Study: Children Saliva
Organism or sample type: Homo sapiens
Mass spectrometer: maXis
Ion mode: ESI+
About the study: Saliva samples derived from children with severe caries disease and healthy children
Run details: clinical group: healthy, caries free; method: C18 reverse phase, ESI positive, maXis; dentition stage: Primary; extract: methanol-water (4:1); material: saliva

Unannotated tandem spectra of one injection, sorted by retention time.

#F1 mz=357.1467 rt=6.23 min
111.1323/12; 113.0775/16; 151.1495/14; 185.0293/13; 227.0837/6; 257.1499/11; 267.2633/13; 279.8438/10; 283.1483/9; 284.1533/3
288.7371/6; 290.2210/9; 293.1607/12; 297.2943/4; 298.1704/9; 299.2523/9; 313.1832/14; 321.3120/10; 330.1958/8; 332.3119/18
333.1603/6; 337.1336/10; 338.1732/7; 355.2325/13; 355.2842/66; 357.1486/100

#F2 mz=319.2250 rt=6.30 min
135.1195/9; 147.0788/10; 184.8611/6; 197.7840/6; 207.1985/3; 212.1991/6; 222.8941/7; 228.2061/6; 233.1907/14; 273.2236/8
274.0938/8; 277.2134/10; 279.0051/7; 279.1894/8; 283.2646/10; 294.0305/12; 303.2938/5; 317.2124/7; 319.2263/100

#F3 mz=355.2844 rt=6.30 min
107.0714/27; 123.0820/24; 135.0796/21; 155.1466/43; 165.0780/21; 183.1814/28; 216.0293/30; 233.1828/20; 245.2218/22; 253.2499/27
258.2049/20; 276.1460/19; 279.2043/9; 281.3046/28; 283.1508/24; 295.2275/19; 295.2801/18; 296.2430/20; 296.2842/32; 296.8577/4
299.2570/6; 301.2570/6; 313.2800/23; 331.3056/56; 337.2020/20; 340.2459/19; 353.2260/7; 355.2890/100

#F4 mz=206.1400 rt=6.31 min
95.0479/33; 151.1086/43; 170.1148/100; 177.1219/88; 189.1148/66; 191.9982/44

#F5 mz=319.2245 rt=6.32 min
142.0897/8; 183.0338/7; 193.1200/8; 233.1473/6; 235.2188/3; 276.2548/5; 283.2325/5; 283.9263/7; 285.2055/8; 319.2206/100

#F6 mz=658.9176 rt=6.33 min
89.0598/24; 133.0845/74; 144.0755/35; 149.0937/30; 161.0987/31; 165.1144/42; 177.0889/37; 204.1071/27; 207.1005/38; 232.1244/24
239.1226/31; 240.1136/23; 253.1417/28; 277.1038/39; 292.2473/36; 298.1712/25; 335.2655/44; 355.1943/22; 359.1972/55; 387.0121/33
403.1793/27; 407.2098/27; 429.2426/28; 451.2269/49; 498.7978/35; 505.3079/25; 521.2854/26; 567.3489/23; 603.3398/23; 615.8414/24
638.2785/23; 648.4259/30; 656.4390/38; 656.9403/41; 657.3593/23; 658.9211/100

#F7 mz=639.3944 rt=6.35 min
85.0989/27; 115.0769/38; 133.0815/65; 163.0772/35; 221.1424/50; 247.2068/39; 276.1677/35; 278.1028/33; 290.1668/33; 291.2336/78
315.2250/27; 341.2845/25; 347.1389/30; 347.2500/27; 349.1548/31; 352.8977/35; 353.9679/38; 355.7311/26; 366.1370/25; 379.1855/54
385.2298/61; 393.3428/38; 396.2827/31; 397.2374/31; 413.2619/23; 491.2125/25; 531.4932/30; 533.3280/28; 561.3315/37; 564.8425/29
583.1425/32; 618.5402/41; 620.4620/29; 622.4195/43; 636.9012/100; 637.4175/56

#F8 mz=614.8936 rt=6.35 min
121.0523/23; 133.0887/32; 165.0916/36; 177.1077/44; 178.1183/32; 201.0653/28; 233.9550/17; 253.1383/19; 255.1530/24; 264.9412/16
283.1735/21; 291.2286/19; 309.1805/23; 309.2541/22; 318.2097/24; 319.2215/100; 335.2859/21; 336.2501/20; 359.2614/28; 389.2335/20
412.2973/17; 439.6899/22; 457.0042/22; 461.2367/18; 480.2557/20; 485.2978/19; 496.1264/19; 496.2841/38; 551.3006/19; 586.1661/27
596.3408/24; 603.9026/21; 604.4115/27; 611.3252/19; 612.9133/22; 613.3578/17

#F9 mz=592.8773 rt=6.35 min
89.0594/47; 121.0604/43; 133.0882/32; 147.0829/44; 147.1201/49; 155.0999/100; 159.0868/32; 163.0696/39; 177.1085/31; 179.1093/36
195.0985/38; 210.1193/49; 275.1565/36; 279.2388/50; 290.2104/35; 291.1553/36; 291.2276/31; 293.1762/56; 309.2589/43; 320.1881/50
385.2422/31; 407.2155/70; 410.1241/44; 431.6909/33; 447.2598/47; 451.2306/38; 467.7490/41; 483.0959/29; 516.2721/34; 550.1834/38
555.2523/49; 564.2778/34; 584.8723/38; 590.4370/44; 591.2004/66; 592.8702/73

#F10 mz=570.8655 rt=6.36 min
89.0615/55; 133.0816/64; 165.0948/100; 167.1069/58; 188.1076/80; 221.1355/96; 232.1307/48; 235.1539/53; 237.1224/37; 243.1562/79
264.2644/36; 291.2352/35; 292.8282/31; 294.9124/41; 319.2002/42; 319.2286/96; 359.2087/41; 372.1176/35; 384.0404/44; 385.2532/42
407.1920/31; 419.2305/32; 484.5005/38; 505.0826/45; 510.2774/42; 549.0625/31; 553.1786/61; 553.4431/31; 555.2855/45; 569.1958/33

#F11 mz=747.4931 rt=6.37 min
175.0743/6; 177.0857/5; 213.9289/10; 219.0434/6; 286.0540/5; 315.1797/4; 319.2223/2; 321.2157/8; 385.2396/100; 386.2505/34
387.2367/11; 390.2292/6; 407.2097/3; 419.1869/4; 421.2335/4; 427.2529/3; 443.2630/5; 464.1953/8; 464.3680/4; 493.1691/3
515.1994/5; 517.0853/5; 519.1854/6; 529.1042/4; 565.2491/5; 606.8979/3; 686.4357/3; 693.5112/3; 744.3474/6

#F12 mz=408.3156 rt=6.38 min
85.1081/26; 86.1061/19; 102.9837/18; 105.0029/19; 147.0473/46; 169.1908/21; 171.1120/20; 181.0872/20; 183.0482/19; 184.0484/17
184.0777/16; 185.0546/17; 187.0453/29; 189.1010/19; 193.0499/26; 203.0717/23; 205.0482/13; 205.0680/14; 223.0625/18; 264.2703/19
265.2763/14; 299.0503/21; 307.1999/18; 312.8829/27; 322.9289/27; 345.2466/13; 349.2213/14; 350.1223/26; 361.2309/23; 362.2495/20
363.2536/31; 365.2568/17; 388.2551/88; 392.2906/16; 405.2680/19; 406.1875/100

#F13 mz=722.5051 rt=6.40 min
185.9969/16; 187.0347/12; 226.8543/16; 228.9472/11; 233.0023/10; 239.0212/16; 259.1339/12; 291.2233/9; 297.3057/17; 303.2360/24
317.2543/18; 353.1759/13; 395.2040/16; 398.1862/8; 405.1538/10; 416.3230/19; 420.9258/12; 423.4279/16; 424.1833/7; 427.2473/31
428.2630/7; 434.3300/10; 437.2026/13; 438.8680/13; 494.3652/9; 518.0948/10; 535.2912/13; 549.4188/12; 568.2237/17; 575.2979/16
655.3394/13; 678.9531/8; 699.0043/9; 706.4932/12; 719.2670/8; 722.5032/100

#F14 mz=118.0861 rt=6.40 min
118.0868/100; 118.1180/21

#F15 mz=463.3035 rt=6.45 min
89.0593/5; 174.9722/5; 203.0452/6; 221.0878/3; 244.1893/6; 255.9893/5; 257.2139/4; 259.1181/5; 259.9424/4; 273.1401/1
278.9079/4; 290.0207/5; 292.2282/4; 293.0998/5; 307.0162/8; 327.1920/12; 336.1059/6; 337.6860/5; 345.2523/4; 364.3698/3
389.6820/2; 426.8128/3; 445.3677/12; 448.3198/5; 460.1694/7; 461.4118/6; 463.3009/100

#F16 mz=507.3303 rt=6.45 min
171.0600/7; 206.1377/6; 207.0475/4; 210.0321/7; 233.0822/1; 238.0190/5; 248.0363/2; 327.1945/5; 331.1701/3; 360.1914/5
362.2013/3; 371.1893/7; 400.1737/3; 407.2363/5; 415.2085/4; 419.1830/5; 424.1859/10; 425.8317/4; 432.1984/9; 433.2307/3
441.1556/4; 442.1725/5; 446.3059/9; 466.2037/2; 467.0949/4; 481.1657/4; 482.1967/3; 485.2884/5; 487.3062/7; 487.3503/6
500.8508/1; 507.3301/100

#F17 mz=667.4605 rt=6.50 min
128.9976/8; 137.0078/4; 211.2028/3; 249.0339/4; 263.1924/5; 274.0545/4; 312.1676/14; 313.1817/11; 314.1614/4; 319.2345/7
321.2414/13; 322.2443/3; 335.1477/4; 348.2232/3; 365.0298/5; 366.2108/31; 367.2123/16; 367.2629/3; 368.1970/6; 369.2064/100
370.2058/14; 371.1675/10; 371.2025/16; 373.2873/4; 375.0812/5; 379.2635/4; 383.1816/5; 386.1673/3; 509.3505/4; 566.8906/6
577.1680/7; 592.3602/4; 639.9359/4; 653.0649/4; 664.1503/6; 664.4709/5

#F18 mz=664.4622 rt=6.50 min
187.0217/8; 190.0523/10; 195.0739/10; 237.1296/11; 263.1987/7; 280.8920/8; 296.2219/9; 305.2902/6; 312.0510/8; 312.1737/8
313.1813/24; 314.1798/9; 315.1864/7; 319.2225/7; 321.1340/10; 321.2391/38; 321.2767/8; 325.2290/6; 352.2480/11; 359.1064/10
365.7224/6; 366.2069/34; 369.2057/100; 370.2118/9; 457.2437/8; 462.9477/5; 487.0926/6; 496.8133/9; 499.0691/9; 510.9804/5
622.0157/11; 622.3550/6; 644.3326/6; 662.4246/7; 662.4766/9; 664.4605/15

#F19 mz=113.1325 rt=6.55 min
113.0702/100; 113.1119/18

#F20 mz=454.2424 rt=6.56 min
113.1327/9; 156.0836/10; 173.0112/15; 184.0766/10; 185.0793/11; 186.0903/6; 187.0302/5; 212.0192/10; 214.0090/7; 214.0338/5
240.0500/5; 251.0107/10; 253.1198/5; 268.0462/34; 269.0439/14; 269.1474/6; 270.7801/8; 286.0515/36; 286.3195/6; 287.0577/10
288.0564/6; 333.1447/6; 338.0520/5; 351.9189/8; 352.9612/6; 354.2313/6; 369.1782/8; 389.7906/6; 392.1678/14; 394.1770/5
424.1848/6; 430.1948/17; 431.1505/7; 445.3154/7; 450.1922/7; 454.2430/100

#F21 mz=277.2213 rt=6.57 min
121.1051/59; 147.0327/48; 149.0253/46; 222.1093/33; 223.0162/39; 243.1021/44; 260.2116/69; 261.2202/64; 277.2191/100

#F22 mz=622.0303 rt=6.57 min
167.9448/4; 199.1256/4; 226.1033/4; 226.9710/4; 227.9252/4; 245.9333/4; 249.9014/5; 267.9370/4; 269.9464/4; 290.9266/10
292.9136/4; 293.2108/4; 321.1790/5; 321.2405/84; 321.3100/5; 322.2418/16; 323.1881/6; 323.2506/4; 328.0007/5; 334.9393/5
336.9705/4; 352.0215/4; 363.3263/5; 367.1605/5; 370.1295/4; 452.2861/5; 455.9887/5; 477.9916/5; 479.2044/5; 482.7800/6
540.0040/8; 558.0077/7; 599.3408/5; 603.1832/5; 619.4379/5; 622.0286/100

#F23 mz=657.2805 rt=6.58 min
95.0853/5; 116.0520/7; 177.1125/6; 187.0218/4; 212.0232/6; 234.0361/5; 237.1040/5; 238.0271/5; 239.0285/5; 240.0453/9
256.0069/5; 256.0425/14; 268.0404/25; 272.1233/4; 283.1481/4; 286.0541/61; 287.0517/4; 291.1038/6; 313.1532/4; 321.2459/8
359.2154/5; 361.2719/9; 387.1561/5; 441.0798/6; 451.0536/5; 454.0397/5; 454.2428/100; 455.2443/51; 456.2414/9; 469.0698/28
487.0938/14; 488.0811/13; 491.0792/5; 620.9440/5; 655.2653/85; 657.2816/8

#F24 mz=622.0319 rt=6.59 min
143.0169/3; 187.9311/2; 227.9247/4; 230.9220/2; 239.1249/2; 265.1694/3; 270.9153/3; 318.0033/2; 319.2248/3; 321.2405/100
322.2434/16; 323.2169/10; 323.2458/3; 324.2204/3; 327.9598/2; 329.9551/2; 331.0031/3; 351.2009/3; 362.2634/3; 363.2244/3
371.9717/4; 380.9767/3; 393.9643/3; 396.2420/2; 414.9782/2; 455.9805/5; 475.9892/3; 477.9911/5; 516.9656/2; 540.0040/3
559.4991/2; 605.4141/2; 619.4446/3; 620.3351/4; 622.0277/63

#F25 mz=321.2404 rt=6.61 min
151.0433/5; 156.9963/3; 169.1965/4; 282.1876/6; 319.3238/3; 321.2426/100

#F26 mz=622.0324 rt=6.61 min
227.9325/4; 228.9076/5; 229.9248/5; 245.9417/9; 256.1148/4; 269.9444/5; 290.9901/5; 307.2186/4; 321.2380/49; 321.2859/4
322.2416/8; 323.2201/34; 323.2513/5; 329.0378/5; 329.9570/5; 339.1529/5; 341.2712/6; 343.2304/4; 351.9561/7; 354.9332/5
365.9727/5; 411.1146/6; 415.2015/7; 452.1506/5; 476.9672/4; 479.0284/5; 527.6018/7; 540.0111/9; 557.2910/5; 583.4035/4
597.9946/4; 604.9918/4; 611.2206/4; 619.4337/6; 620.3302/9; 622.0287/100

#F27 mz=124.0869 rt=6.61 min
116.9706/13; 124.0867/100

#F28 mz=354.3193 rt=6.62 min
99.0687/27; 101.0229/22; 111.1182/37; 113.0743/20; 147.0823/40; 150.1348/28; 156.0736/27; 188.0183/16; 215.1858/29; 231.8932/17
245.2272/20; 260.9264/9; 266.9254/7; 281.1778/21; 295.2799/20; 312.1953/20; 313.2879/18; 314.2974/15; 319.2586/23; 331.3014/54
339.2232/19; 354.3229/100

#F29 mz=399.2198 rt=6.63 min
123.1160/65; 143.0794/53; 160.0136/38; 207.1800/67; 212.9741/26; 257.1387/45; 263.1967/26; 263.2218/24; 283.0282/28; 313.1819/20
321.2510/19; 339.1482/33; 341.2134/100; 345.1563/19; 348.2826/40; 360.1835/14; 374.1954/41; 396.1753/18; 397.2483/30

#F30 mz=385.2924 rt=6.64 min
159.0639/1; 163.0179/4; 199.0398/3; 200.9891/2; 218.1261/2; 236.8501/1; 256.2189/3; 263.2303/2; 265.0222/3; 273.1386/3
325.2683/4; 327.0268/1; 329.3131/1; 340.2485/2; 341.1969/2; 341.3576/1; 344.1294/1; 345.1367/2; 346.2274/1; 347.0468/2
355.2200/4; 360.2448/2; 362.2160/4; 364.1696/2; 369.3224/3; 373.2228/2; 378.1230/2; 379.2763/2; 383.2194/2; 385.2920/100

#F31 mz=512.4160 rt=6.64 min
109.1017/27; 148.1241/20; 159.0960/30; 199.1284/22; 207.0971/23; 221.1341/33; 251.2397/24; 261.1523/15; 273.0540/9; 285.2740/17
289.0649/26; 301.2665/20; 309.0659/18; 312.7617/19; 315.1783/12; 316.1301/18; 327.1778/14; 366.0602/15; 369.3081/14; 371.7794/4
386.1200/20; 430.3181/21; 435.0570/13; 440.0905/12; 443.2477/33; 446.8647/8; 451.3587/17; 455.2776/5; 477.2442/4; 483.3335/20
495.1663/19; 495.3825/78; 496.1776/18; 496.3726/12; 512.4135/100

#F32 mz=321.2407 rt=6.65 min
82.0276/3; 133.0315/2; 134.0339/2; 142.1309/1; 151.0408/1; 151.0972/3; 154.0510/6; 169.1807/3; 169.2145/2; 241.2018/1
242.2183/2; 243.2274/1; 261.2181/2; 261.2458/2; 269.7961/2; 280.1959/2; 282.2021/2; 299.0897/3; 319.2207/3; 321.2381/100

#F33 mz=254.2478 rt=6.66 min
111.1115/4; 153.1671/18; 155.1371/11; 171.1268/16; 173.0742/20; 198.9961/17; 213.1555/13; 254.2455/100

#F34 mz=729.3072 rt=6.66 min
120.0998/6; 186.0961/8; 201.1050/4; 214.0874/4; 240.1327/4; 254.0651/5; 256.0687/4; 270.0556/35; 271.0591/6; 280.8790/5
291.2428/5; 298.0542/83; 299.0653/9; 301.0555/5; 306.2789/5; 340.0668/38; 341.0619/18; 341.1989/4; 358.0743/17; 383.2405/6
397.2778/4; 425.2195/9; 426.2084/6; 468.2625/5; 470.3212/5; 477.7946/4; 480.1532/4; 484.2638/4; 526.2606/100; 527.2709/38
528.2655/12; 563.4446/4; 691.4084/5; 694.0980/4; 708.3787/6; 709.4892/5

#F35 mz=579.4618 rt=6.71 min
145.0609/7; 224.9838/7; 232.0864/5; 276.0489/10; 278.1434/5; 281.2049/5; 282.0428/7; 292.1301/4; 301.1424/6; 309.2354/6
315.1907/10; 319.2270/20; 319.2598/6; 320.2753/5; 321.2390/100; 322.2429/18; 323.2413/5; 323.2747/4; 325.1081/4; 332.1568/4
341.2700/6; 359.1925/5; 381.9062/5; 427.3132/7; 437.8611/7; 449.3512/6; 450.6967/8; 451.2977/6; 471.3359/7; 500.0771/5
522.0765/5; 523.3749/6; 539.4509/5; 540.9881/5; 576.4434/6; 577.2702/5

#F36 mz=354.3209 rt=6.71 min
107.0512/41; 149.1002/38; 230.1415/59; 234.0478/19; 255.1640/36; 292.2367/31; 295.2281/36; 299.1891/31; 313.2590/20; 313.2924/30
314.2668/38; 316.2752/24; 331.3009/100; 332.3001/36; 333.2603/45; 336.2833/15; 336.3300/41; 337.2979/23; 352.3191/26; 354.3161/79

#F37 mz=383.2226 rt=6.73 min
111.0932/37; 143.0169/76; 157.0351/20; 185.0229/26; 196.8645/19; 225.1335/22; 244.9749/29; 265.1975/4; 274.1476/28; 295.1512/24
312.1746/30; 313.1817/33; 335.9376/18; 337.2945/16; 339.2422/29; 343.1800/17; 353.2441/4; 381.2174/8; 381.3273/69; 383.2229/100

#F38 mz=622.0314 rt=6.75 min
145.1219/4; 165.9388/6; 184.0748/4; 207.0970/4; 215.0404/4; 225.9255/4; 232.9899/4; 247.9434/4; 267.9411/4; 287.9397/7
301.1426/6; 302.2442/29; 303.2595/5; 305.2423/5; 307.2690/5; 314.0600/5; 333.9547/3; 336.9635/7; 342.8103/4; 343.1898/77
343.2957/4; 344.1896/24; 351.9585/10; 361.1298/4; 366.2033/4; 391.9768/5; 393.9744/9; 477.9905/6; 533.1094/5; 540.0043/9
569.3558/4; 578.1011/4; 605.2780/4; 619.4571/6; 620.4771/4; 622.0288/100

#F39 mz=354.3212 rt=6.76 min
113.0768/27; 117.0759/28; 127.0580/30; 144.0743/35; 155.1412/34; 163.1408/28; 165.1637/30; 183.0507/20; 194.0815/31; 201.0975/27
255.1578/34; 260.8519/21; 271.9438/15; 278.2119/16; 290.2109/37; 295.2243/15; 296.2797/20; 310.3047/25; 310.3445/5; 314.2980/19
331.3022/100; 332.3118/21; 335.2357/29; 336.0785/27; 336.9292/9; 337.2708/31; 341.9362/19; 352.2074/14; 354.3210/70

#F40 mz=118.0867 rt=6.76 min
116.9755/11; 117.0736/10; 118.0855/100; 118.1195/6
